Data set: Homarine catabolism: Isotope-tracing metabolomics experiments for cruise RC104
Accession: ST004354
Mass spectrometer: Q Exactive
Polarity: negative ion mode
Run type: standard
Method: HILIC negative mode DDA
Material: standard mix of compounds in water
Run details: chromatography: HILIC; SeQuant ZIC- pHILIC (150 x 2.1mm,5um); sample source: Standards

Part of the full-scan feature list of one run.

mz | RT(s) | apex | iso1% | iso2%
61.1153 | 630 | 2.1e4 | - | -
127.0501 | 630 | 2.0e4 | - | -
110.0235 | 630 | 1.8e4 | - | -
135.0553 | 630 | 1.7e4 | - | -
164.0456 | 630 | 1.7e4 | - | -
139.0502 | 630 | 1.5e4 | - | -
95.0602 | 630 | 1.5e4 | - | -
128.0192 | 630 | 1.4e4 | - | -
132.0192 | 630 | 1.3e4 | - | -
84.0271 | 630 | 1.3e4 | - | -
166.0613 | 630 | 1.1e4 | - | -
184.0621 | 630 | 1.0e4 | - | -
157.0002 | 630 | 1.0e4 | - | -
98.0347 | 632 | 1.1e4 | - | -
77.0054 | 633 | 2.3e4 | - | -
212.0261 | 633 | 1.4e4 | - | -
257.0335 | 635 | 5.5e4 | - | -
189.0070 | 635 | 2.2e4 | - | -
94.9628 | 635 | 1.5e4 | - | -
244.0671 | 637 | 5.7e4 | - | -
212.8734 | 637 | 3.8e4 | - | -
203.0531 | 637 | 2.7e4 | - | -
223.0486 | 637 | 1.6e4 | - | -
160.9485 | 637 | 1.5e4 | - | -
243.0207 | 637 | 1.5e4 | - | -
139.9745 | 637 | 9.9e3 | - | -
211.2803 | 638 | 3.6e4 | - | -
133.0396 | 638 | 2.0e4 | - | -
243.0334 | 638 | 1.8e4 | - | -
198.0780 | 638 | 1.8e4 | - | -
122.9664 | 638 | 1.3e4 | - | -
121.0032 | 638 | 1.2e4 | - | -
61.9981 | 640 | 2.4e4 | - | -
61.0026 | 640 | 2.1e4 | - | -
283.0136 | 640 | 1.4e4 | - | -
121.0283 | 641 | 4.5e4 | - | -
135.9602 | 641 | 1.4e4 | - | -
94.0034 | 641 | 1.3e4 | - | -
136.9784 | 641 | 1.3e4 | - | -
185.0826 | 641 | 1.3e4 | - | -
